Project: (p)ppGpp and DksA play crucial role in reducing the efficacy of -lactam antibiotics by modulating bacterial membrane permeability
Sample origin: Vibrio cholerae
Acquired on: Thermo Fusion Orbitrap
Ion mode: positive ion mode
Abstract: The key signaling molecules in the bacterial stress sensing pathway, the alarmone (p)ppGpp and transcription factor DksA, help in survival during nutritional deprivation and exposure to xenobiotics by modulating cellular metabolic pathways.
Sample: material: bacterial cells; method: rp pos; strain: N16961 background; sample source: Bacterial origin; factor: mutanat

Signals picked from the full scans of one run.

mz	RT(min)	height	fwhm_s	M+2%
313.1987	7.87	5.5e3	41	-
298.0821	7.87	4.5e3	20	-
193.0835	7.90	1.5e4	11	-
205.0857	7.90	1.5e4	16	-
195.0628	7.90	6.9e3	27	-
167.0227	7.90	5.2e3	41	-
255.1956	7.90	4.8e3	51	-
177.0317	7.90	4.4e3	19	-
359.2106	7.93	7.7e3	154	-
143.9969	7.93	5.9e3	32	-
167.0703	7.93	5.4e3	14	-
335.8808	7.93	4.3e3	19	-
594.1583	7.93	4.2e3	32	-
136.0044	7.93	4.0e3	11	-
185.1173	7.96	1.1e4	74	-
122.0094	7.96	6.9e3	20	-
102.0093	7.96	5.7e3	11	-
305.2518	7.96	5.1e3	12	-
387.0899	7.96	4.8e3	9	-
652.4118	7.99	1.7e4	5	-
225.1118	7.99	1.1e4	11	-
293.0996	7.99	1.1e4	12	-
271.1178	7.99	8.4e3	12	-
203.0526	7.99	4.0e3	18	-
469.0991	8.02	6.7e3	273	-
277.9221	8.02	6.0e3	131	-
119.0704	8.02	5.5e3	43	-
253.1072	8.02	4.9e3	11	-
207.1358	8.02	4.3e3	32	-
135.9999	8.02	4.1e3	48	-
148.9757	8.05	1.6e4	11	-
217.1071	8.05	1.0e4	46	-
120.9789	8.05	8.9e3	41	-
421.3221	8.05	6.1e3	46	-
151.0753	8.05	6.0e3	23	-
275.0891	8.05	4.7e3	11	-
279.2724	8.05	4.5e3	34	-
347.2041	8.08	1.4e4	12	-
117.9894	8.08	9.8e3	142	-
153.0526	8.08	7.5e3	55	-
313.2141	8.08	6.8e3	193	-
293.2881	8.08	5.6e3	14	-
237.1853	8.08	3.6e3	18	-
149.0961	8.11	1.1e4	20	-
221.0420	8.11	1.1e4	5	-
171.1013	8.11	1.0e4	16	-
81.0530	8.11	6.8e3	225	-
163.1118	8.11	4.3e3	37	-
355.2820	8.11	4.1e3	21	-
191.0678	8.11	3.7e3	11	-
211.1328	8.13	1.6e4	18	-
277.2651	8.13	9.8e3	154	-
181.0835	8.13	9.7e3	64	-
306.2428	8.13	5.2e3	94	-
137.0767	8.13	4.8e3	28	-
207.1592	8.16	6.1e3	197	-
181.0496	8.16	4.7e3	44	-
235.1904	8.16	4.5e3	25	-
241.1798	8.16	4.2e3	11	-
164.1046	8.19	1.7e4	19	-
173.0808	8.19	4.0e3	21	-
183.1016	8.22	1.3e4	215	-
237.1824	8.22	8.8e3	216	-
131.0703	8.22	4.7e3	20	-
115.1118	8.22	4.6e3	11	-
223.0966	8.22	4.2e3	16	-
208.1908	8.25	1.2e4	5	-
183.0652	8.25	1.2e4	5	-
257.1358	8.25	8.6e3	14	-
192.9444	8.25	6.6e3	156	-
221.1165	8.25	6.5e3	53	-
253.2527	8.25	5.4e3	106	-
317.2436	8.25	5.3e3	12	-
145.1224	8.25	5.3e3	39	-
252.1887	8.25	4.2e3	14	-
175.1108	8.25	3.9e3	32	-
219.0275	8.28	6.0e3	48	-
250.2014	8.28	6.0e3	41	-
104.0788	8.28	5.9e3	89	-
173.9615	8.28	5.7e3	28	-
203.0526	8.28	5.2e3	27	-
295.2244	8.28	4.6e3	23	-
103.9782	8.31	1.1e4	122	-
189.0887	8.31	9.5e3	14	-
191.1067	8.31	5.9e3	27	-
225.1468	8.31	4.0e3	23	-
103.0064	8.34	4.8e3	34	-
139.1393	8.34	4.3e3	14	-
203.1278	8.37	1.5e4	7	-
171.1016	8.37	1.1e4	32	-
181.0711	8.37	7.4e3	64	-
404.1272	8.37	6.1e3	18	-
172.1332	8.37	4.6e3	16	-
151.1482	8.37	4.5e3	27	-
111.0442	8.37	4.3e3	18	-
163.1118	8.37	4.1e3	20	-
209.1173	8.40	9.8e3	27	-
163.0606	8.40	9.5e3	64	-
184.1332	8.40	8.6e3	7	-
143.9591	8.40	6.4e3	51	-
176.9845	8.40	6.2e3	19	-
331.2845	8.40	4.7e3	14	-
185.1172	8.43	9.9e3	46	-
166.0355	8.43	9.0e3	34	-
116.0530	8.43	7.0e3	34	-
158.9631	8.43	6.7e3	124	-
265.2527	8.43	6.5e3	39	-
127.9794	8.43	6.4e3	76	-
212.0530	8.43	5.7e3	46	-
195.1016	8.43	5.3e3	85	-
125.9863	8.46	1.5e4	145	-
144.1384	8.46	1.3e4	255	-
207.1016	8.46	6.7e3	11	-
192.0085	8.46	6.1e3	71	-
289.1047	8.46	5.7e3	16	-
207.1375	8.46	5.3e3	21	-
229.1412	8.49	1.2e4	11	-
199.1329	8.49	7.7e3	163	-
173.0785	8.49	7.3e3	101	-
279.2725	8.49	5.3e3	14	-
235.0942	8.49	5.2e3	37	-
140.9525	8.52	1.3e4	170	-
243.0992	8.52	1.0e4	9	-
283.1517	8.52	9.4e3	7	-
173.9849	8.52	9.0e3	98	-
277.1047	8.52	8.4e3	60	-
158.0125	8.52	8.2e3	76	-
209.0784	8.52	6.7e3	12	-
88.9686	8.52	5.4e3	41	-
127.0391	8.52	5.2e3	12	-
149.9720	8.52	4.8e3	23	-
263.1253	8.52	4.7e3	11	-
140.0319	8.55	1.5e4	135	-
88.9911	8.55	1.1e4	138	-
159.9823	8.55	1.0e4	115	-
317.1361	8.55	9.3e3	12	-
221.1172	8.55	7.0e3	21	-
177.0887	8.55	6.6e3	14	-
281.2476	8.55	5.5e3	25	-
178.9638	8.55	5.2e3	67	-
267.2320	8.55	4.6e3	18	-
167.1066	8.58	1.4e4	14	-
191.9720	8.58	1.2e4	135	-
311.2559	8.58	6.6e3	87	-
154.9647	8.58	6.1e3	58	-
165.9255	8.58	5.6e3	39	-
229.1437	8.58	4.9e3	14	-
71.9520	8.58	4.8e3	14	-
285.1912	8.61	1.7e4	220	-
202.0331	8.61	1.7e4	34	-
251.1252	8.61	1.7e4	14	-
175.0754	8.61	1.5e4	7	-
257.0784	8.61	1.1e4	9	-
185.0808	8.61	8.1e3	34	-
177.0071	8.61	7.9e3	110	-
291.1203	8.61	7.4e3	9	-
153.0523	8.61	3.8e3	7	-
175.9853	8.64	1.1e4	169	-
207.1375	8.64	1.0e4	12	-
197.1149	8.64	1.0e4	106	-
120.0198	8.64	9.4e3	172	-
275.0891	8.64	8.8e3	27	-
133.9589	8.64	8.3e3	85	-
172.9787	8.64	6.6e3	67	-
143.9969	8.64	6.5e3	69	-
151.0748	8.64	5.9e3	21	-
217.0836	8.64	5.2e3	9	-
150.0155	8.64	4.6e3	14	-
259.0941	8.64	4.4e3	11	-
269.2114	8.67	1.2e4	50	-
225.1483	8.67	6.8e3	11	-
203.1795	8.67	5.4e3	35	-
205.0860	8.70	1.5e4	53	-
256.1600	8.70	1.3e4	73	-
131.9614	8.70	1.1e4	108	-
219.0474	8.70	1.1e4	11	-
136.9542	8.70	6.0e3	23	-
128.0707	8.70	6.0e3	35	-
206.0668	8.70	5.5e3	209	-
123.0918	8.70	5.5e3	12	-
309.2272	8.73	1.1e4	9	-
251.1642	8.73	1.1e4	14	-
216.1288	8.73	9.0e3	46	-
70.9806	8.73	7.6e3	168	-
151.0053	8.73	5.5e3	28	-
99.0442	8.73	5.1e3	18	-
223.0965	8.73	5.0e3	30	-
189.0896	8.75	7.4e3	21	-
171.1015	8.75	6.5e3	27	-
224.0633	8.75	3.7e3	12	-
207.1591	8.78	1.5e4	9	-
231.1592	8.78	8.5e3	12	-
241.0836	8.78	7.8e3	16	-
376.2596	8.78	5.6e3	25	-
159.9692	8.81	1.1e4	99	-
335.1103	8.81	9.3e3	43	-
221.1167	8.81	9.2e3	18	-
241.2049	8.81	7.8e3	64	-
217.1071	8.81	7.5e3	69	-
299.2469	8.81	5.9e3	60	-
237.1852	8.81	5.6e3	35	-
225.1851	8.81	5.1e3	41	-
239.1280	8.84	1.7e4	16	-
291.1202	8.84	1.6e4	9	-
205.1202	8.84	1.3e4	11	-
289.1047	8.84	6.2e3	14	-
217.2163	8.84	5.3e3	14	-
277.0959	8.87	6.1e3	23	-
154.9557	8.90	1.1e4	119	-
177.0893	8.90	8.4e3	14	-
263.1254	8.90	7.2e3	21	-
225.1483	8.93	9.6e3	16	-
122.9295	8.93	8.8e3	89	-
167.0228	8.93	7.4e3	25	-
226.1591	8.93	6.2e3	300	-
151.0965	8.93	6.0e3	62	-
175.1116	8.93	5.7e3	18	-
158.0125	8.96	6.5e3	30	-
219.1381	8.96	6.0e3	12	-
229.1428	8.96	6.0e3	20	-
287.1255	8.96	5.9e3	16	-
169.0472	8.96	5.7e3	14	-
208.1777	8.96	5.7e3	14	-
128.0707	8.96	5.6e3	23	-
289.1411	8.96	5.0e3	14	-
120.9808	8.99	1.3e4	9	-
275.1252	8.99	1.2e4	25	-
249.1481	8.99	1.1e4	20	-
235.0966	8.99	9.2e3	30	-
82.9450	8.99	7.2e3	126	-
166.0355	8.99	5.4e3	7	-
178.9460	8.99	4.5e3	11	-
249.1117	9.02	7.6e3	16	-
319.1416	9.02	7.5e3	58	-
421.3223	9.02	5.4e3	20	-
307.1158	9.05	1.5e4	14	-
189.0887	9.05	1.3e4	12	-
81.0172	9.05	7.9e3	119	-
225.0886	9.05	7.1e3	12	-
221.1171	9.05	7.0e3	18	-
181.0838	9.05	5.9e3	21	-
153.0068	9.05	4.9e3	16	-
243.0992	9.08	7.8e3	39	-
142.9494	9.08	7.7e3	110	-
137.0296	9.08	7.2e3	103	-
100.1122	9.08	7.1e3	151	-
223.1304	9.11	1.5e4	21	-
239.1251	9.11	1.4e4	5	-
135.0805	9.11	9.5e3	20	-
179.1043	9.11	9.1e3	30	-
302.1445	9.11	8.7e3	119	-
389.2511	9.11	8.5e3	7	-
318.1445	9.11	6.3e3	92	-
235.1303	9.14	8.5e3	32	-
394.3470	9.14	8.0e3	161	-
303.1204	9.14	7.1e3	18	-
212.0530	9.14	6.3e3	28	-
239.0891	9.14	5.4e3	20	-
257.0786	9.17	1.4e4	11	-
181.0496	9.17	1.3e4	11	-
288.1806	9.17	1.2e4	18	-
265.1413	9.17	1.1e4	36	-
162.9737	9.17	1.0e4	92	-
144.9809	9.17	6.8e3	119	-
151.0754	9.17	6.6e3	14	-
259.1304	9.17	6.5e3	14	-
449.3603	9.17	6.4e3	37	-
163.9877	9.17	6.3e3	71	-
299.2468	9.17	5.5e3	11	-
345.1950	9.17	5.4e3	58	-
75.0999	9.17	5.2e3	16	-
231.1356	9.20	5.9e3	21	-
187.1329	9.23	1.2e4	57	-
215.1046	9.23	1.1e4	27	-
305.1359	9.26	1.4e4	16	-
94.0653	9.26	1.2e4	369	-
241.1799	9.26	1.0e4	37	-
105.0398	9.26	8.8e3	142	-
299.1254	9.29	9.3e3	43	-
206.1023	9.32	1.4e4	119	-
139.0503	9.32	6.2e3	16	-
217.1225	9.32	5.6e3	11	-
207.1380	9.35	1.4e4	57	-
269.2112	9.35	1.2e4	12	-
199.1324	9.35	7.9e3	43	-
504.3061	9.38	1.2e4	7	-
121.0165	9.38	1.1e4	161	-
319.1887	9.38	8.5e3	14	-
282.2793	9.38	7.9e3	110	-
134.0380	9.38	7.8e3	105	-
253.2165	9.38	7.7e3	76	-
255.1956	9.38	7.3e3	11	-
335.1846	9.38	7.2e3	12	-
209.1900	9.38	5.5e3	9	-
237.1458	9.41	1.6e4	25	-
307.1517	9.41	7.7e3	32	-
365.1056	9.43	8.5e3	59	-
327.2509	9.43	6.0e3	32	-
371.1628	9.46	1.3e4	64	-
263.1642	9.46	1.1e4	34	-
289.1800	9.46	9.3e3	34	-
343.1315	9.46	9.0e3	52	-
217.1587	9.46	8.6e3	12	-
386.3088	9.49	1.1e4	18	-
165.0909	9.49	9.7e3	23	-
218.0280	9.49	6.8e3	57	-
216.1288	9.49	6.6e3	25	-
165.1274	9.52	1.7e4	28	-
256.1908	9.52	1.1e4	9	-
388.3422	9.52	7.4e3	20	-
237.1851	9.55	1.6e4	20	-
147.1200	9.55	1.3e4	43	-
501.3760	9.55	1.1e4	12	-
313.1987	9.55	9.0e3	80	-
245.1511	9.55	8.6e3	11	-
628.4996	9.55	6.7e3	12	-
540.4471	9.58	1.4e4	9	-
457.3500	9.58	1.3e4	25	-
584.4733	9.58	1.1e4	9	-
349.1810	9.58	1.0e4	64	-
496.4208	9.58	9.0e3	14	-
407.3134	9.58	8.3e3	18	-
545.4024	9.58	7.9e3	9	-
249.1489	9.61	1.7e4	7	-
113.1074	9.61	1.5e4	300	-
479.3714	9.61	1.0e4	20	-
807.4215	9.61	7.7e3	37	-
141.0911	9.64	1.7e4	12	-
823.4830	9.64	1.4e4	43	-
259.1306	9.64	1.2e4	18	-
305.1750	9.64	1.2e4	20	-
704.4866	9.64	1.2e4	37	-
819.4481	9.64	1.1e4	20	-
227.1643	9.64	1.0e4	11	-
120.9808	9.64	8.6e3	25	-
109.0761	9.64	7.2e3	21	-
168.9804	9.67	1.6e4	158	-
845.4644	9.67	1.4e4	36	-
369.1673	9.67	1.2e4	7	-
818.4455	9.67	9.0e3	20	-
189.1274	9.70	1.7e4	12	-
806.4181	9.70	1.6e4	48	-
186.1852	9.70	1.6e4	9	-
265.1801	9.70	1.5e4	12	-
233.0769	9.70	1.2e4	60	-
850.4431	9.70	8.5e3	23	-
229.1798	9.70	6.8e3	16	-
370.7502	9.73	7.7e3	18	-
808.4164	9.73	7.5e3	27	-
253.1802	9.76	1.5e4	23	-
269.2113	9.76	1.4e4	60	-
69.0700	9.76	1.3e4	307	-
255.1355	9.76	1.3e4	7	-
784.4975	9.76	1.2e4	53	-
174.1278	9.76	7.6e3	222	-
143.0703	9.76	6.6e3	11	-
154.9647	9.76	6.0e3	37	-
333.2056	9.79	5.8e3	11	-
213.1250	9.82	1.5e4	9	-
743.9835	9.82	1.4e4	36	-
259.1668	9.82	8.8e3	18	-
817.4497	9.82	7.8e3	16	-
105.0398	9.82	7.6e3	20	-
243.1956	9.82	7.5e3	9	-
522.4600	9.82	7.2e3	18	-
454.2929	9.85	1.5e4	14	-
800.4749	9.85	1.3e4	44	-
523.8626	9.85	1.3e4	7	-
504.3268	9.85	1.1e4	9	-
237.1849	9.85	1.1e4	9	-
790.4470	9.85	8.2e3	18	-
162.9913	9.88	1.4e4	11	-
728.0089	9.88	1.1e4	30	-
460.3320	9.88	1.0e4	9	-
148.9758	9.88	6.3e3	14	-
337.0751	9.91	1.7e4	16	-
455.3451	9.91	1.4e4	7	-
715.4524	9.91	1.3e4	68	-
477.3585	9.91	1.2e4	7	-
816.4473	9.94	1.7e4	46	-
312.1966	9.94	1.4e4	43	-
615.4960	9.94	1.1e4	52	-
693.4700	9.94	8.0e3	25	-
394.2616	9.97	1.6e4	7	-
617.9332	9.97	1.4e4	18	-
595.9200	10.00	1.6e4	20	-
307.1907	10.00	1.5e4	60	-
379.2482	10.00	8.2e3	23	-
177.1274	10.00	6.2e3	9	-
378.7411	10.03	1.3e4	44	-
754.4790	10.03	1.2e4	37	-
735.4743	10.03	1.2e4	64	-
621.4189	10.03	1.1e4	7	-
598.3981	10.03	8.2e3	9	-
485.2877	10.03	7.9e3	12	-
722.4883	10.06	1.7e4	37	-
772.5192	10.06	1.5e4	62	-
797.5303	10.06	1.4e4	62	-
801.4364	10.06	1.2e4	57	-
727.5074	10.06	1.2e4	37	-
